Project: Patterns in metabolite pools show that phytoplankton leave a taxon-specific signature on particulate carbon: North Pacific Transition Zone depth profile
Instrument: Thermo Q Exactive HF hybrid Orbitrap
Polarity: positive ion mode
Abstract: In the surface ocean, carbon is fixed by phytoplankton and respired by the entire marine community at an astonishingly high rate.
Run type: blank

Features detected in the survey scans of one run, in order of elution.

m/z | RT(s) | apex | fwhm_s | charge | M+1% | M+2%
149.060 | 59 | 3.2e4 | 10 | - | - | -
222.149 | 59 | 4.0e4 | 36 | - | - | -
208.155 | 59 | 3.9e4 | 65 | - | - | -
256.264 | 59 | 3.9e4 | 33 | - | - | -
193.144 | 59 | 3.9e4 | 21 | - | - | -
209.103 | 59 | 3.6e4 | 8 | - | - | -
551.709 | 60 | 3.9e4 | 19 | - | - | -
133.076 | 60 | 3.4e4 | 74 | - | - | -
340.123 | 61 | 4.8e4 | 21 | - | - | -
204.124 | 61 | 4.0e4 | 80 | - | - | -
867.339 | 61 | 3.2e4 | 18 | - | - | -
152.071 | 61 | 3.2e4 | 23 | - | - | -
155.107 | 63 | 3.3e4 | 20 | - | - | -
445.667 | 64 | 5.8e4 | 18 | - | - | -
66.035 | 64 | 3.4e4 | 9 | - | - | -
244.119 | 64 | 3.1e4 | 67 | - | - | -
353.353 | 65 | 3.9e4 | 6 | - | - | -
203.129 | 65 | 3.5e4 | 38 | - | - | -
177.055 | 65 | 3.3e4 | 37 | - | - | -
328.202 | 65 | 3.3e4 | 25 | - | - | -
206.129 | 65 | 3.1e4 | 29 | - | - | -
150.066 | 66 | 4.7e4 | 62 | - | - | -
147.977 | 66 | 4.5e4 | 74 | - | - | -
62.982 | 66 | 3.7e4 | 58 | - | - | -
302.139 | 66 | 3.2e4 | 11 | - | - | -
315.158 | 67 | 5.5e4 | 51 | - | - | -
211.300 | 67 | 3.3e4 | 11 | - | - | -
250.051 | 68 | 1.7e5 | 74 | - | - | -
657.256 | 68 | 7.4e4 | 31 | - | - | -
212.033 | 68 | 5.7e4 | 65 | - | - | -
182.129 | 68 | 5.3e4 | 85 | - | - | -
187.098 | 68 | 3.2e4 | 28 | - | - | -
192.138 | 68 | 3.1e4 | 11 | - | - | -
180.159 | 69 | 3.9e4 | 29 | - | - | -
658.250 | 69 | 3.6e4 | 20 | - | - | -
359.966 | 69 | 3.1e4 | 9 | - | - | -
339.621 | 69 | 1.4e5 | 38 | - | - | -
386.976 | 69 | 3.4e4 | 17 | - | - | -
149.060 | 69 | 3.4e4 | 6 | - | - | -
399.912 | 70 | 1.2e5 | 71 | - | - | -
165.077 | 70 | 4.6e4 | 71 | - | - | -
461.139 | 70 | 3.7e4 | 41 | - | - | -
456.156 | 70 | 3.4e4 | 13 | - | - | -
188.118 | 70 | 3.2e4 | 25 | - | - | -
179.118 | 71 | 4.2e4 | 75 | - | - | -
166.086 | 72 | 4.7e4 | 63 | - | - | -
204.113 | 72 | 3.5e4 | 37 | - | - | -
336.326 | 72 | 3.2e4 | 8 | - | - | -
150.128 | 75 | 3.6e4 | 15 | - | - | -
656.253 | 77 | 2.2e5 | 49 | - | - | -
140.071 | 77 | 3.1e4 | 16 | - | - | -
236.910 | 78 | 4.4e4 | 70 | - | - | -
550.709 | 79 | 1.1e5 | 36 | 2 | 44 | -
236.073 | 79 | 7.3e4 | 120 | - | - | -
277.199 | 79 | 4.9e4 | 63 | - | - | -
467.147 | 79 | 4.8e4 | 63 | - | - | -
313.996 | 79 | 4.5e4 | 65 | - | - | -
288.144 | 79 | 3.5e4 | 17 | - | - | -
182.093 | 80 | 4.5e4 | 88 | - | - | -
414.989 | 80 | 4.3e4 | 44 | - | - | -
336.326 | 80 | 4.2e4 | 6 | - | - | -
447.161 | 80 | 4.0e4 | 39 | - | - | -
214.127 | 80 | 3.8e4 | 60 | - | - | -
274.274 | 80 | 3.5e4 | 69 | - | - | -
331.202 | 80 | 3.4e4 | 64 | - | - | -
105.074 | 80 | 3.4e4 | 44 | - | - | -
486.845 | 80 | 3.3e4 | 27 | - | - | -
413.779 | 80 | 3.1e4 | 15 | - | - | -
244.264 | 80 | 3.4e4 | 35 | - | - | -
193.144 | 80 | 3.1e4 | 14 | - | - | -
357.098 | 84 | 1.8e5 | 72 | - | - | -
593.387 | 84 | 9.0e4 | 5 | - | - | -
591.372 | 84 | 8.1e4 | 5 | - | - | -
589.355 | 84 | 6.0e4 | 4 | - | - | -
109.102 | 84 | 4.7e4 | 74 | - | - | -
606.382 | 84 | 4.3e4 | 4 | - | - | -
177.077 | 84 | 3.2e4 | 39 | - | - | -
450.361 | 85 | 2.1e5 | 6 | 1 | 29 | -
548.329 | 85 | 1.1e5 | 5 | - | - | -
145.076 | 85 | 4.6e4 | 83 | - | - | -
114.128 | 85 | 4.2e4 | 19 | - | - | -
180.045 | 85 | 3.5e4 | 20 | - | - | -
184.108 | 85 | 3.2e4 | 11 | - | - | -
444.271 | 87 | 1.7e5 | 93 | 1 | 26 | -
425.178 | 87 | 6.9e4 | 108 | - | - | -
370.234 | 87 | 6.0e4 | 68 | - | - | -
373.093 | 87 | 5.2e4 | 43 | - | - | -
229.119 | 87 | 4.3e4 | 85 | - | - | -
222.149 | 87 | 4.0e4 | 20 | - | - | -
285.030 | 87 | 4.0e4 | 55 | - | - | -
199.181 | 87 | 3.5e4 | 26 | - | - | -
114.055 | 87 | 3.3e4 | 35 | - | - | -
356.938 | 88 | 3.7e4 | 26 | - | - | -
226.180 | 88 | 3.5e4 | 5 | - | - | -
397.233 | 88 | 3.4e4 | 9 | - | - | -
756.494 | 89 | 6.8e4 | 5 | - | - | -
784.523 | 89 | 4.1e4 | 4 | - | - | -
408.161 | 90 | 7.0e4 | 5 | - | - | -
274.151 | 90 | 6.7e4 | 55 | - | - | -
139.098 | 90 | 4.8e4 | 82 | - | - | -
170.092 | 90 | 4.3e4 | 82 | - | - | -
313.143 | 90 | 3.8e4 | 62 | - | - | -
158.097 | 90 | 3.6e4 | 14 | - | - | -
421.233 | 90 | 3.6e4 | 73 | - | - | -
166.117 | 90 | 3.3e4 | 28 | - | - | -
189.961 | 90 | 3.1e4 | 61 | - | - | -
336.181 | 91 | 1.1e5 | 259 | - | - | -
398.303 | 91 | 5.1e4 | 4 | - | - | -
100.040 | 91 | 4.7e4 | 76 | - | - | -
126.055 | 91 | 4.1e4 | 78 | - | - | -
164.093 | 91 | 4.0e4 | 72 | - | - | -
446.865 | 91 | 3.3e4 | 32 | - | - | -
554.176 | 91 | 1.1e5 | 5 | 1 | 45 | -
353.245 | 91 | 8.5e4 | 5 | - | - | -
628.195 | 91 | 8.1e4 | 4 | 1 | 62 | -
261.160 | 91 | 3.7e4 | 57 | - | - | -
339.230 | 92 | 1.8e5 | 5 | - | - | -
498.479 | 92 | 1.3e5 | 5 | 1 | 37 | -
384.287 | 92 | 1.1e5 | 5 | - | - | -
602.499 | 92 | 1.0e5 | 5 | - | - | -
190.050 | 92 | 8.1e4 | 11 | - | - | -
400.282 | 92 | 7.4e4 | 5 | - | - | -
480.158 | 92 | 6.9e4 | 4 | - | - | -
647.557 | 92 | 6.5e4 | 4 | - | - | -
432.392 | 92 | 6.3e4 | 6 | - | - | -
433.399 | 92 | 5.1e4 | 5 | - | - | -
262.144 | 92 | 3.3e4 | 6 | - | - | -
434.404 | 93 | 1.9e5 | 6 | - | - | -
371.329 | 93 | 1.4e5 | 5 | - | - | -
451.406 | 93 | 1.2e5 | 6 | - | - | -
372.335 | 93 | 1.2e5 | 5 | - | - | -
452.337 | 93 | 9.9e4 | 5 | - | - | -
422.371 | 93 | 9.5e4 | 6 | - | - | -
171.129 | 93 | 8.3e4 | 5 | - | - | -
424.255 | 93 | 8.3e4 | 4 | - | - | -
389.112 | 93 | 7.4e4 | 5 | - | - | -
395.332 | 93 | 7.2e4 | 5 | - | - | -
318.170 | 93 | 6.2e4 | 40 | - | - | -
393.316 | 93 | 6.0e4 | 4 | - | - | -
469.416 | 93 | 5.9e4 | 4 | - | - | -
170.122 | 93 | 5.1e4 | 4 | - | - | -
312.910 | 93 | 5.0e4 | 93 | - | - | -
223.064 | 93 | 4.8e4 | 5 | - | - | -
216.124 | 93 | 4.0e4 | 82 | - | - | -
310.276 | 94 | 2.1e5 | 6 | - | - | -
325.264 | 94 | 2.0e5 | 6 | - | - | -
406.296 | 94 | 1.8e5 | 7 | 1 | 32 | -
307.227 | 94 | 1.6e5 | 9 | - | - | -
367.300 | 94 | 1.5e5 | 6 | - | - | -
330.248 | 94 | 1.5e5 | 7 | - | - | -
389.339 | 94 | 1.4e5 | 7 | - | - | -
308.260 | 94 | 1.4e5 | 7 | - | - | -
346.243 | 94 | 1.3e5 | 8 | - | - | -
343.227 | 94 | 1.3e5 | 8 | - | - | -
425.306 | 94 | 1.2e5 | 7 | - | - | -
377.303 | 94 | 1.2e5 | 8 | - | - | -
309.267 | 94 | 1.2e5 | 8 | - | - | -
407.345 | 94 | 1.0e5 | 8 | - | - | -
409.311 | 94 | 8.5e4 | 6 | - | - | -
388.330 | 94 | 8.4e4 | 6 | - | - | -
355.264 | 94 | 8.3e4 | 5 | - | - | -
324.256 | 94 | 8.3e4 | 8 | - | - | -
370.322 | 94 | 6.8e4 | 5 | - | - | -
360.300 | 94 | 5.7e4 | 5 | - | - | -
406.340 | 95 | 2.3e5 | 9 | - | - | -
295.191 | 95 | 2.2e5 | 13 | - | - | -
393.298 | 95 | 2.1e5 | 5 | - | - | -
422.290 | 95 | 1.8e5 | 9 | 1 | 26 | -
370.295 | 95 | 1.8e5 | 6 | - | - | -
421.329 | 95 | 1.4e5 | 8 | - | - | -
327.217 | 95 | 1.2e5 | 5 | - | - | -
459.312 | 95 | 1.1e5 | 11 | - | - | -
403.319 | 95 | 9.7e4 | 6 | - | - | -
338.238 | 95 | 9.3e4 | 11 | - | - | -
380.248 | 95 | 8.5e4 | 7 | - | - | -
369.316 | 95 | 8.1e4 | 5 | - | - | -
357.255 | 95 | 6.6e4 | 4 | - | - | -
374.351 | 95 | 6.6e4 | 5 | - | - | -
387.324 | 95 | 5.6e4 | 6 | - | - | -
244.133 | 95 | 5.2e4 | 62 | - | - | -
135.081 | 95 | 4.3e4 | 18 | - | - | -
353.269 | 95 | 4.3e4 | 7 | - | - | -
443.317 | 96 | 2.3e5 | 8 | 1 | 24 | -
372.275 | 96 | 2.2e5 | 6 | - | - | -
362.314 | 96 | 1.7e5 | 7 | 1 | 33 | -
373.275 | 96 | 1.5e5 | 10 | - | - | -
438.331 | 96 | 1.4e5 | 8 | - | - | -
405.334 | 96 | 1.3e5 | 8 | - | - | -
271.227 | 96 | 1.2e5 | 5 | - | - | -
117.070 | 96 | 1.1e5 | 12 | - | - | -
289.180 | 96 | 1.1e5 | 9 | - | - | -
316.285 | 96 | 1.0e5 | 6 | - | - | -
302.232 | 96 | 1.0e5 | 7 | - | - | -
361.308 | 96 | 8.6e4 | 5 | - | - | -
381.281 | 96 | 8.3e4 | 7 | - | - | -
433.296 | 96 | 7.6e4 | 11 | - | - | -
341.211 | 96 | 7.4e4 | 10 | - | - | -
437.324 | 96 | 7.1e4 | 8 | - | - | -
301.216 | 96 | 7.0e4 | 4 | - | - | -
397.276 | 96 | 6.8e4 | 12 | - | - | -
386.291 | 96 | 6.7e4 | 8 | - | - | -
161.096 | 96 | 6.2e4 | 41 | - | - | -
279.159 | 96 | 6.2e4 | 25 | - | - | -
169.086 | 96 | 6.0e4 | 4 | - | - | -
359.267 | 96 | 6.0e4 | 4 | - | - | -
420.275 | 96 | 5.5e4 | 6 | - | - | -
419.314 | 96 | 4.7e4 | 6 | - | - | -
413.270 | 96 | 4.7e4 | 5 | - | - | -
392.243 | 96 | 4.6e4 | 4 | - | - | -
204.138 | 97 | 2.1e5 | 6 | - | - | -
352.248 | 97 | 2.1e5 | 8 | - | - | -
304.232 | 97 | 1.7e5 | 9 | - | - | -
380.280 | 97 | 1.6e5 | 6 | - | - | -
330.264 | 97 | 1.6e5 | 8 | - | - | -
394.259 | 97 | 1.4e5 | 10 | - | - | -
320.227 | 97 | 1.4e5 | 9 | - | - | -
304.176 | 97 | 1.2e5 | 6 | - | - | -
354.233 | 97 | 1.1e5 | 8 | - | - | -
105.070 | 97 | 1.0e5 | 15 | - | - | -
342.265 | 97 | 9.9e4 | 7 | - | - | -
323.247 | 97 | 9.8e4 | 8 | - | - | -
359.222 | 97 | 9.0e4 | 9 | - | - | -
348.202 | 97 | 8.8e4 | 5 | - | - | -
410.300 | 97 | 8.4e4 | 7 | - | - | -
299.201 | 97 | 8.3e4 | 8 | - | - | -
291.196 | 97 | 8.1e4 | 9 | - | - | -
358.296 | 97 | 7.9e4 | 7 | - | - | -
269.211 | 97 | 7.9e4 | 5 | - | - | -
441.301 | 97 | 7.5e4 | 7 | - | - | -
253.180 | 97 | 7.4e4 | 7 | - | - | -
364.253 | 97 | 7.2e4 | 11 | - | - | -
362.237 | 97 | 6.6e4 | 6 | - | - | -
404.325 | 97 | 6.5e4 | 5 | - | - | -
299.162 | 97 | 6.3e4 | 8 | - | - | -
343.272 | 97 | 6.0e4 | 6 | - | - | -
313.238 | 97 | 5.8e4 | 5 | - | - | -
357.206 | 97 | 5.6e4 | 7 | - | - | -
205.122 | 97 | 4.9e4 | 12 | - | - | -
271.169 | 97 | 4.7e4 | 7 | - | - | -
143.086 | 97 | 4.6e4 | 11 | - | - | -
341.259 | 97 | 4.4e4 | 8 | - | - | -
297.160 | 97 | 4.2e4 | 122 | - | - | -
279.196 | 97 | 3.9e4 | 5 | - | - | -
417.301 | 98 | 2.3e5 | 10 | 1 | 26 | -
243.183 | 98 | 1.6e5 | 7 | 2 | 40 | -
295.227 | 98 | 1.4e5 | 9 | - | - | -
273.185 | 98 | 1.2e5 | 7 | - | - | -
325.216 | 98 | 1.2e5 | 8 | - | - | -
344.243 | 98 | 1.1e5 | 7 | - | - | -
410.254 | 98 | 9.9e4 | 12 | - | - | -
317.211 | 98 | 9.1e4 | 9 | - | - | -
277.216 | 98 | 8.7e4 | 7 | - | - | -
177.055 | 98 | 7.5e4 | 8 | - | - | -
333.206 | 98 | 6.9e4 | 8 | - | - | -
447.275 | 98 | 6.3e4 | 8 | - | - | -
432.238 | 98 | 6.2e4 | 8 | - | - | -
336.223 | 98 | 5.6e4 | 6 | - | - | -
323.222 | 98 | 5.4e4 | 7 | - | - | -
145.101 | 98 | 5.4e4 | 5 | - | - | -
366.241 | 98 | 4.9e4 | 4 | - | - | -
115.055 | 98 | 4.5e4 | 10 | - | - | -
149.096 | 98 | 4.1e4 | 29 | - | - | -
375.216 | 98 | 3.9e4 | 16 | - | - | -
170.093 | 98 | 3.6e4 | 9 | - | - | -
438.285 | 99 | 1.1e5 | 11 | - | - | -
293.211 | 99 | 1.1e5 | 16 | - | - | -
199.169 | 99 | 9.1e4 | 6 | - | - | -
111.117 | 99 | 8.2e4 | 5 | - | - | -
275.201 | 99 | 7.8e4 | 9 | - | - | -
131.086 | 99 | 7.8e4 | 13 | - | - | -
267.159 | 99 | 7.8e4 | 6 | - | - | -
387.181 | 99 | 7.0e4 | 7 | - | - | -
297.206 | 99 | 6.6e4 | 5 | - | - | -
95.050 | 99 | 5.0e4 | 14 | - | - | -
366.227 | 99 | 3.9e4 | 6 | - | - | -
346.223 | 99 | 3.6e4 | 5 | - | - | -
297.243 | 100 | 1.7e5 | 8 | - | - | -
368.244 | 100 | 1.1e5 | 10 | - | - | -
249.149 | 100 | 1.0e5 | 6 | - | - | -
404.207 | 100 | 9.2e4 | 6 | - | - | -
324.217 | 100 | 8.7e4 | 9 | - | - | -
384.311 | 100 | 7.9e4 | 6 | - | - | -
360.311 | 100 | 7.7e4 | 6 | - | - | -
267.196 | 100 | 7.3e4 | 7 | - | - | -
328.248 | 100 | 7.0e4 | 6 | - | - | -
315.196 | 100 | 6.8e4 | 6 | - | - | -
316.212 | 100 | 6.8e4 | 7 | - | - | -
129.070 | 100 | 6.4e4 | 14 | - | - | -
279.232 | 100 | 5.3e4 | 9 | - | - | -
303.232 | 100 | 4.7e4 | 5 | - | - | -
133.101 | 100 | 4.6e4 | 18 | - | - | -
337.237 | 100 | 4.5e4 | 9 | - | - | -
315.253 | 100 | 3.9e4 | 5 | - | - | -
356.280 | 101 | 1.0e5 | 27 | - | - | -
326.232 | 101 | 9.3e4 | 7 | - | - | -
259.148 | 101 | 8.4e4 | 6 | - | - | -
354.264 | 101 | 8.3e4 | 7 | - | - | -
431.280 | 101 | 8.1e4 | 11 | - | - | -
288.290 | 101 | 6.8e4 | 18 | - | - | -
107.086 | 101 | 6.1e4 | 54 | - | - | -
412.270 | 101 | 6.0e4 | 16 | - | - | -
309.206 | 101 | 5.4e4 | 12 | - | - | -
436.270 | 101 | 5.0e4 | 11 | - | - | -
183.078 | 102 | 9.4e4 | 4 | - | - | -
249.185 | 102 | 9.1e4 | 19 | - | - | -
546.295 | 102 | 6.9e4 | 8 | - | - | -
239.128 | 102 | 6.9e4 | 10 | - | - | -
594.295 | 102 | 6.4e4 | 6 | - | - | -
147.080 | 102 | 4.1e4 | 5 | - | - | -
158.154 | 102 | 1.4e5 | 6 | - | - | -
374.254 | 102 | 1.3e5 | 6 | - | - | -
163.075 | 102 | 1.1e5 | 9 | - | - | -
313.201 | 102 | 7.3e4 | 6 | - | - | -
192.139 | 102 | 5.8e4 | 9 | - | - | -
383.400 | 102 | 4.7e4 | 34 | - | - | -
414.989 | 102 | 3.5e4 | 8 | - | - | -
217.107 | 103 | 2.0e5 | 7 | - | - | -
396.275 | 103 | 1.3e5 | 13 | - | - | -
113.060 | 103 | 1.1e5 | 13 | - | - | -
234.134 | 103 | 1.0e5 | 7 | - | - | -
255.159 | 103 | 8.7e4 | 7 | - | - | -
272.186 | 103 | 6.7e4 | 6 | - | - | -
300.217 | 103 | 6.3e4 | 5 | - | - | -
217.122 | 103 | 4.1e4 | 10 | - | - | -
313.143 | 103 | 4.0e4 | 29 | - | - | -
332.280 | 103 | 3.6e4 | 7 | - | - | -
214.180 | 104 | 7.7e4 | 9 | - | - | -
101.060 | 104 | 6.0e4 | 154 | - | - | -
98.985 | 104 | 5.9e4 | 5 | - | - | -
173.081 | 104 | 5.1e4 | 5 | - | - | -
424.306 | 104 | 5.0e4 | 7 | - | - | -
426.249 | 104 | 4.8e4 | 11 | - | - | -
384.238 | 104 | 4.8e4 | 12 | - | - | -
236.150 | 104 | 4.3e4 | 4 | - | - | -
326.242 | 104 | 3.9e4 | 4 | - | - | -
236.910 | 104 | 3.9e4 | 16 | - | - | -
251.186 | 105 | 9.2e4 | 7 | - | - | -
200.165 | 105 | 6.9e4 | 9 | - | - | -
454.280 | 105 | 5.4e4 | 16 | - | - | -
225.196 | 105 | 5.2e4 | 6 | - | - | -
136.022 | 105 | 4.6e4 | 34 | - | - | -
199.181 | 105 | 4.0e4 | 34 | - | - | -
445.332 | 105 | 3.6e4 | 6 | - | - | -
105.034 | 105 | 3.5e4 | 7 | - | - | -
180.160 | 106 | 2.1e5 | 6 | - | - | -
149.060 | 106 | 9.7e4 | 7 | - | - | -
107.071 | 106 | 7.3e4 | 4 | - | - | -
220.133 | 106 | 6.0e4 | 7 | - | - | -
211.097 | 106 | 4.0e4 | 6 | - | - | -
258.169 | 106 | 3.2e4 | 9 | - | - | -
329.207 | 108 | 6.0e4 | 6 | - | - | -
186.149 | 108 | 5.4e4 | 12 | - | - | -
208.154 | 108 | 3.3e4 | 6 | - | - | -
311.222 | 109 | 2.1e5 | 8 | - | - | -
223.097 | 109 | 7.5e4 | 8 | - | - | -
419.316 | 109 | 5.4e4 | 10 | - | - | -
232.155 | 109 | 4.7e4 | 7 | - | - | -
172.153 | 109 | 4.3e4 | 8 | - | - | -
197.118 | 109 | 4.1e4 | 12 | - | - | -
166.144 | 109 | 4.1e4 | 12 | - | - | -
211.133 | 109 | 3.9e4 | 8 | - | - | -
176.118 | 109 | 3.8e4 | 27 | - | - | -
302.139 | 109 | 3.4e4 | 10 | - | - | -
656.254 | 110 | 1.9e5 | 34 | - | - | -
520.333 | 110 | 7.9e4 | 7 | - | - | -
216.196 | 110 | 6.5e4 | 6 | - | - | -
272.222 | 110 | 5.4e4 | 5 | - | - | -
191.107 | 110 | 4.6e4 | 9 | - | - | -
218.139 | 110 | 4.3e4 | 5 | - | - | -
209.013 | 110 | 4.1e4 | 36 | - | - | -
445.274 | 110 | 4.0e4 | 10 | - | - | -
179.118 | 110 | 3.9e4 | 33 | - | - | -
413.779 | 110 | 3.3e4 | 7 | - | - | -
109.102 | 111 | 1.3e5 | 13 | - | - | -
550.710 | 111 | 6.7e4 | 31 | - | - | -
221.170 | 111 | 6.3e4 | 11 | - | - | -
105.045 | 111 | 4.6e4 | 14 | - | - | -
305.113 | 111 | 4.4e4 | 5 | - | - | -
246.170 | 111 | 4.0e4 | 7 | - | - | -
199.049 | 111 | 3.9e4 | 18 | - | - | -
302.223 | 111 | 3.5e4 | 8 | - | - | -
164.093 | 111 | 3.2e4 | 14 | - | - | -
476.307 | 112 | 1.3e5 | 7 | - | - | -
267.159 | 112 | 6.7e4 | 5 | - | - | -
330.228 | 112 | 5.0e4 | 7 | - | - | -
285.145 | 112 | 4.4e4 | 5 | - | - | -
249.149 | 112 | 3.9e4 | 6 | - | - | -
403.322 | 112 | 3.9e4 | 6 | - | - | -
287.163 | 113 | 1.3e5 | 7 | - | - | -
375.290 | 113 | 1.1e5 | 7 | - | - | -
370.259 | 113 | 6.9e4 | 10 | - | - | -
112.095 | 113 | 3.3e4 | 10 | - | - | -
288.181 | 113 | 3.2e4 | 10 | - | - | -
182.165 | 113 | 3.2e4 | 9 | - | - | -
193.144 | 114 | 1.5e5 | 7 | - | - | -
210.170 | 114 | 1.0e5 | 5 | - | - | -
331.215 | 114 | 7.5e4 | 7 | - | - | -
107.050 | 114 | 7.4e4 | 12 | - | - | -
657.256 | 114 | 6.5e4 | 29 | - | - | -
261.160 | 114 | 4.4e4 | 19 | - | - | -
